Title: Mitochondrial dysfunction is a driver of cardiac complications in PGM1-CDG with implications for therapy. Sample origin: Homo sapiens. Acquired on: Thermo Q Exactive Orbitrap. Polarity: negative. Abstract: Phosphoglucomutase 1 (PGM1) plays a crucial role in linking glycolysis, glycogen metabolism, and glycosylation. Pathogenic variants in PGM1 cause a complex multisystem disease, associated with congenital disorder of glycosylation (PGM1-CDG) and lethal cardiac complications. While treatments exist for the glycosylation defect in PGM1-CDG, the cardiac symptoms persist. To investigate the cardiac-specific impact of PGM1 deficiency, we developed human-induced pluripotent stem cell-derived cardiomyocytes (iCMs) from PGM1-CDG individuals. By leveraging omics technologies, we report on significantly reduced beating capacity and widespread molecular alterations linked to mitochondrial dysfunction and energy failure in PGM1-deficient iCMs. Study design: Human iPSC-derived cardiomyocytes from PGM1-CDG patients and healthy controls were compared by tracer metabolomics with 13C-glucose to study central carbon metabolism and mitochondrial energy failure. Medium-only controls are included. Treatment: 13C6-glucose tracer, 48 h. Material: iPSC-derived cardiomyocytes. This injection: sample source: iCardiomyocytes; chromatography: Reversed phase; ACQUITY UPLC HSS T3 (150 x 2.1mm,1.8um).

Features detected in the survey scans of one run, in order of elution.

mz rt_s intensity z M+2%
141.092 1345 6.7e6 - -
226.109 1345 6.2e5 - -
382.257 1345 4.9e5 - -
357.311 1345 4.7e5 - -
201.125 1345 1.4e6 - -
231.171 1345 9.9e5 - -
168.990 1346 1.5e6 - -
212.979 1346 6.7e5 - -
116.929 1348 1.1e7 - -
274.130 1350 6.2e5 - -
125.061 1350 2.7e6 1 -
130.944 1351 1.6e7 - -
116.929 1351 1.0e7 - -
147.030 1352 6.4e5 - -
237.161 1354 1.0e6 1 -
254.086 1354 9.4e5 - -
314.270 1355 1.0e6 1 -
352.158 1355 9.0e5 - -
213.125 1356 1.0e6 - -
274.202 1359 2.3e6 1 -
256.119 1360 9.8e5 - -
209.166 1362 1.4e7 1 -
269.187 1365 4.7e5 - -
270.244 1365 7.2e6 1 -
131.035 1365 1.5e6 - -
260.150 1366 6.9e6 1 -
229.164 1366 1.4e6 - -
302.197 1366 7.1e5 1 -
159.103 1367 1.7e7 - -
185.130 1367 1.7e6 - -
224.166 1367 7.5e5 1 -
242.176 1367 5.7e5 - -
209.130 1367 5.2e5 - -
228.160 1367 1.0e7 - -
284.186 1370 3.3e6 1 4
278.176 1370 4.8e5 - -
284.223 1370 7.7e6 1 -
141.092 1371 1.3e7 - -
183.103 1372 2.4e6 1 -
242.140 1374 7.6e6 1 -
356.207 1374 1.5e6 1 -
214.145 1375 1.2e7 1 -
302.160 1375 1.6e6 - -
113.061 1375 1.2e6 - -
153.056 1376 1.0e6 - -
278.116 1376 9.2e5 1 -
210.077 1376 2.1e6 1 -
164.108 1376 8.1e5 - -
330.155 1377 5.6e5 - -
258.134 1378 2.8e6 1 -
147.030 1378 6.7e5 - -
285.254 1378 5.7e5 - -
73.030 1380 3.1e6 - -
307.112 1380 1.5e7 1 4
351.101 1380 2.6e6 1 -
343.259 1380 1.6e6 1 -
365.117 1380 1.0e6 - -
230.176 1381 6.0e5 - -
229.135 1381 1.1e6 - -
373.083 1381 6.6e5 - -
471.272 1381 5.7e5 - -
156.140 1382 9.6e5 - -
288.145 1382 5.0e5 - -
141.092 1383 1.3e7 - -
130.944 1383 1.6e7 - -
455.276 1383 3.5e6 1 -
170.119 1384 3.6e6 - -
454.111 1384 7.1e5 1 -
427.318 1384 6.0e5 1 -
371.255 1384 7.5e5 1 -
422.302 1384 5.6e5 1 -
141.092 1385 1.1e7 - -
294.132 1385 4.4e6 1 -
447.248 1385 6.6e5 - -
168.140 1385 6.5e5 - -
441.261 1385 5.3e5 - -
73.030 1385 1.1e7 - -
425.265 1385 7.5e6 1 3
339.301 1385 2.5e6 - -
213.127 1385 4.9e5 - -
566.419 1385 4.9e5 1 -
399.323 1386 1.2e7 1 3
422.203 1386 2.2e6 1 8
511.340 1386 2.1e6 1 -
441.297 1386 1.7e6 - -
375.278 1386 6.8e5 - -
457.292 1386 5.2e5 - -
552.439 1387 3.6e6 1 7
685.201 1388 5.2e5 - -
372.239 1388 4.9e5 - -
546.229 1388 1.4e6 1 -
147.030 1388 7.8e5 - -
340.304 1388 5.7e5 - -
116.929 1389 1.2e7 - -
119.035 1389 5.3e6 - -
667.190 1389 2.9e6 1 9
433.017 1389 2.3e6 1 -
385.307 1389 1.1e6 - -
285.182 1389 8.6e5 - -
289.101 1389 3.6e6 1 -
415.094 1390 9.0e5 1 -
689.172 1390 5.8e5 1 -
127.077 1391 8.3e6 1 -
128.108 1391 5.7e6 - -
200.129 1391 2.3e6 1 -
165.056 1391 5.0e5 - -
116.929 1393 1.2e7 - -
353.280 1393 9.0e6 1 2
238.145 1393 3.7e6 1 -
129.092 1393 1.5e6 - -
209.106 1393 1.0e6 - -
286.129 1393 6.3e5 - -
116.921 1394 4.7e6 - -
220.134 1394 7.0e5 - -
353.048 1395 1.2e7 1 4
201.113 1395 2.6e6 - -
298.166 1395 1.8e6 - -
464.105 1395 6.5e5 - -
439.281 1395 5.3e6 1 -
560.245 1395 9.4e5 1 -
354.064 1395 7.6e5 - -
497.324 1395 7.1e5 - -
461.263 1395 6.3e5 - -
513.319 1395 4.9e5 - -
426.133 1396 7.3e5 - -
465.298 1396 7.2e5 1 -
566.455 1396 2.2e6 1 -
471.308 1396 5.0e5 - -
308.147 1397 7.8e6 - -
436.219 1397 3.7e6 - -
227.142 1397 2.1e6 1 17
469.292 1397 1.6e6 1 -
322.132 1397 1.0e6 - -
580.434 1397 1.0e6 1 -
386.274 1397 6.0e5 - -
582.226 1397 5.7e5 - -
386.254 1397 5.7e5 - -
439.318 1398 8.5e5 1 -
390.150 1398 7.1e5 - -
475.279 1399 1.8e6 1 -
244.119 1399 7.0e5 - -
437.223 1399 6.6e5 - -
262.121 1399 4.7e5 - -
270.244 1399 5.8e6 - -
385.270 1399 2.4e6 - -
309.151 1399 1.2e6 - -
328.249 1399 9.8e5 - -
507.345 1400 6.0e5 - -
388.270 1400 5.3e5 - -
270.135 1401 2.7e6 1 -
271.247 1401 1.1e6 - -
142.124 1401 2.3e6 1 -
481.292 1401 1.9e6 1 -
282.134 1401 1.0e6 - -
192.139 1401 8.9e5 - -
438.286 1401 6.0e5 - -
300.145 1401 6.0e5 - -
525.355 1402 2.2e6 1 -
527.407 1402 5.8e5 - -
224.093 1402 4.6e5 - -
210.114 1403 7.7e5 - -
222.150 1404 2.1e6 - -
271.155 1404 2.3e6 1 -
313.213 1404 2.1e6 1 -
180.103 1404 6.7e5 - -
528.330 1405 5.3e5 - -
437.223 1406 4.9e5 - -
314.197 1407 1.4e6 - -
450.298 1407 7.0e5 - -
198.114 1408 1.5e6 - -
223.145 1409 5.4e6 1 -
229.164 1409 8.8e5 - -
338.269 1409 5.7e5 - -
212.137 1410 2.4e6 - -
116.929 1411 8.0e6 - -
379.296 1411 2.1e6 1 -
509.361 1411 7.3e5 1 -
282.207 1412 4.1e6 1 -
241.192 1412 8.7e5 - -
301.213 1413 1.8e6 - -
212.137 1414 3.7e6 1 -
130.944 1415 1.6e7 - -
85.030 1415 1.3e6 - -
116.929 1415 9.3e6 - -
139.077 1415 7.1e6 1 -
230.140 1415 7.3e5 - -
314.161 1416 1.3e6 - -
199.098 1416 6.6e5 - -
253.156 1417 2.6e6 1 -
127.113 1417 1.3e6 - -
221.130 1417 5.7e5 - -
252.160 1418 1.3e6 1 -
355.259 1418 9.1e5 - -
264.197 1418 8.3e5 - -
196.098 1419 2.8e6 - -
342.228 1419 2.8e6 1 -
130.944 1421 1.5e7 - -
383.255 1421 4.7e5 - -
206.119 1422 1.5e6 1 -
329.208 1422 8.1e5 - -
510.392 1422 7.3e5 1 -
226.151 1422 5.4e5 - -
343.259 1422 8.3e6 1 -
283.239 1422 1.4e6 1 -
168.140 1423 5.9e5 - -
226.139 1423 5.1e5 - -
295.202 1424 1.1e6 1 -
319.215 1424 6.0e5 - -
411.323 1426 2.4e6 1 -
207.150 1426 3.1e6 1 -
455.313 1426 2.0e6 - -
329.244 1426 7.5e5 - -
200.166 1426 6.9e5 - -
279.208 1426 4.9e5 - -
264.137 1426 4.8e5 - -
212.166 1427 8.7e6 1 -
224.166 1427 1.4e6 - -
523.340 1427 5.6e5 1 -
296.186 1428 2.2e6 - -
456.316 1428 5.7e5 - -
340.212 1429 5.6e6 1 -
157.106 1429 1.6e6 - -
220.098 1429 5.1e5 - -
130.944 1430 1.5e7 - -
243.171 1431 7.1e5 - -
270.134 1432 8.3e6 1 -
215.148 1432 4.9e5 - -
281.223 1433 5.1e5 - -
355.223 1433 4.9e5 - -
199.134 1434 9.9e5 - -
287.197 1435 7.5e5 - -
510.329 1435 5.1e5 - -
213.113 1435 1.1e7 1 -
169.124 1435 1.3e6 1 -
541.423 1437 5.6e5 - -
130.944 1438 1.5e7 - -
300.181 1438 1.4e7 1 -
240.161 1438 1.3e7 1 -
286.166 1438 2.1e6 - -
370.259 1438 8.6e5 1 -
215.129 1438 3.2e6 1 -
127.001 1438 2.0e6 - -
123.082 1438 1.3e6 - -
182.119 1438 1.1e6 - -
169.048 1438 8.3e5 - -
113.022 1438 5.6e5 - -
224.093 1439 6.6e5 - -
282.171 1441 2.6e6 1 -
357.239 1441 6.3e5 - -
370.187 1442 9.1e5 - -
242.176 1442 8.5e6 - -
222.150 1443 3.0e6 - -
485.324 1443 8.5e5 1 -
243.137 1443 6.8e5 - -
324.142 1443 3.6e6 1 -
250.181 1443 6.5e5 - -
254.176 1443 6.1e5 - -
170.155 1444 7.2e6 1 -
485.287 1444 4.3e6 1 4
342.064 1444 2.5e6 1 -
452.214 1444 2.4e6 1 -
483.308 1444 2.1e6 1 -
243.179 1444 1.3e6 - -
198.150 1444 1.2e6 - -
130.944 1445 1.6e7 - -
272.150 1445 6.5e5 - -
253.192 1446 3.6e6 1 -
525.428 1448 4.8e5 - -
116.929 1448 9.1e6 - -
283.104 1448 1.4e6 - -
443.386 1448 5.0e5 - -
208.134 1449 2.9e6 - -
251.132 1449 1.1e6 - -
366.262 1449 1.0e6 1 -
270.091 1449 1.4e6 1 -
223.095 1449 9.5e5 - -
169.012 1449 5.3e5 - -
294.171 1450 3.8e6 1 -
241.156 1450 8.0e5 - -
169.018 1450 6.8e5 - -
130.944 1450 1.6e7 - -
274.202 1450 3.7e6 1 -
223.145 1450 3.0e6 1 -
328.212 1450 2.3e6 - -
526.166 1450 7.5e5 1 -
354.191 1450 5.7e5 - -
297.218 1450 5.7e5 - -
315.228 1450 5.0e5 - -
116.929 1451 9.5e6 - -
209.067 1451 2.7e6 - -
142.124 1451 2.0e6 - -
494.334 1451 6.9e5 - -
316.212 1451 5.1e5 - -
270.207 1452 1.4e6 1 -
255.073 1452 7.9e5 - -
208.098 1452 7.8e5 - -
385.307 1453 2.7e6 1 -
268.192 1453 2.3e6 1 -
330.228 1453 2.1e6 1 -
337.285 1453 9.9e5 - -
397.307 1453 6.5e5 - -
269.088 1454 1.6e7 - -
73.030 1454 1.2e7 - -
298.202 1454 5.5e6 1 -
302.197 1456 2.2e6 1 -
270.088 1456 1.6e6 - -
271.085 1456 1.1e6 - -
297.181 1456 1.4e6 1 -
390.150 1456 1.1e6 - -
281.187 1456 6.7e5 - -
552.439 1457 4.7e5 - -
469.329 1457 2.3e6 1 -
495.344 1457 1.2e6 - -
439.281 1457 6.3e5 - -
308.147 1458 1.6e7 1 -
270.171 1458 4.5e6 1 -
455.313 1458 2.1e6 - -
497.360 1458 1.4e6 - -
336.142 1458 5.6e5 - -
74.033 1458 2.9e6 - -
436.219 1459 1.4e7 1 3
128.108 1459 5.3e6 - -
385.270 1459 1.8e6 - -
322.132 1459 1.6e6 - -
491.274 1459 8.3e5 1 -
441.333 1459 8.2e5 - -
481.292 1459 5.2e5 - -
100.934 1460 9.3e6 - -
469.292 1460 4.5e6 1 -
324.121 1460 1.4e6 - -
439.318 1460 5.8e5 - -
508.340 1460 4.9e5 - -
116.929 1460 1.3e7 - -
116.921 1460 5.0e6 - -
119.035 1460 4.5e6 1 -
182.155 1460 4.0e6 1 -
126.129 1460 3.1e6 - -
117.919 1460 1.6e6 - -
336.148 1460 4.8e5 - -
227.142 1461 5.1e6 1 24
724.412 1461 3.9e6 1 10
510.392 1461 1.1e6 1 -
436.318 1461 7.5e5 - -
973.541 1461 7.4e5 - -
401.266 1461 6.0e5 - -
77.674 1461 5.6e5 - -
450.297 1461 4.7e5 - -
429.261 1461 4.6e5 - -
326.069 1461 2.9e6 - -
262.121 1461 1.3e6 1 42
541.350 1461 8.9e5 1 -
456.316 1461 6.9e5 - -
380.078 1461 6.6e5 - -
284.150 1462 9.4e5 - -
438.216 1462 8.9e5 - -
521.324 1462 8.3e5 - -
509.324 1462 5.5e5 - -
229.155 1462 4.9e5 - -
225.157 1462 4.7e5 - -
100.934 1462 9.2e6 - -
493.328 1462 8.2e5 - -
226.608 1462 7.8e5 - -
225.683 1462 7.1e5 - -
524.371 1462 6.4e5 - -
129.111 1462 5.3e5 - -
210.144 1463 2.0e6 - -
210.143 1463 5.9e5 - -
226.139 1464 9.7e6 - -
226.140 1464 9.0e6 - -
566.455 1464 8.7e5 - -
98.939 1464 5.8e5 - -
284.103 1464 5.7e5 - -
210.145 1465 2.9e6 - -
467.313 1465 2.3e6 1 -
132.943 1465 7.4e5 - -
116.929 1465 1.2e7 - -
126.129 1465 2.4e6 1 -
226.235 1465 9.1e5 - -
358.095 1465 5.3e5 - -
226.175 1465 4.8e5 - -
258.171 1466 1.6e6 1 -
246.126 1466 6.7e5 - -
421.307 1466 5.0e5 - -
242.140 1466 1.4e7 - -
450.235 1466 7.1e5 - -
386.254 1466 6.7e5 - -
557.283 1466 6.0e5 - -
580.434 1466 4.8e5 - -
226.152 1467 4.0e6 - -
226.154 1467 2.6e6 - -
211.147 1467 1.6e6 - -
73.031 1467 5.3e5 - -
119.035 1468 4.6e6 - -
226.181 1468 1.1e6 - -
258.134 1468 4.8e6 1 -
128.950 1468 1.2e6 - -
226.109 1468 1.0e6 - -
124.040 1468 7.4e5 - -
73.031 1468 6.3e5 - -
226.162 1469 6.9e5 - -
